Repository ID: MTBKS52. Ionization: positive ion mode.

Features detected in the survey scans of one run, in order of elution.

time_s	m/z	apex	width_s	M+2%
26	140.958	3.0e0	4	-
28	117.935	2.2e1	7	-
28	130.971	4.7e1	20	-
29	175.043	4.1e0	4	-
29	101.946	2.0e0	5	-
30	149.040	6.1e0	2	-
31	113.967	6.0e1	15	-
32	107.954	1.0e1	3	-
32	118.957	7.3e0	6	-
32	115.939	6.1e0	3	-
32	153.961	5.1e0	3	-
33	158.968	7.1e1	14	-
33	102.096	1.3e1	5	-
33	129.029	3.0e0	5	-
34	183.966	6.1e0	4	-
34	114.075	1.4e1	5	-
34	208.958	3.0e0	5	-
36	117.938	2.8e1	3	-
36	112.961	1.3e1	10	-
37	114.980	6.1e0	4	-
37	146.949	5.1e0	4	-
37	137.968	6.1e0	4	-
38	142.960	1.0e1	5	-
38	111.029	1.1e1	13	-
38	116.968	2.0e0	5	-
39	159.959	6.1e0	3	-
39	115.971	3.0e0	3	-
41	146.167	9.8e1	5	-
42	469.908	3.8e1	3	-
42	679.829	3.0e1	3	-
42	969.342	2.1e1	3	-
43	452.908	1.3e2	2	-
43	584.903	1.2e2	3	-
43	129.037	1.2e2	6	-
43	496.915	1.2e2	3	-
43	386.929	1.1e2	4	-
43	453.899	9.4e1	3	-
43	585.894	8.1e1	5	-
43	557.868	7.3e1	3	-
43	842.858	6.6e1	5	-
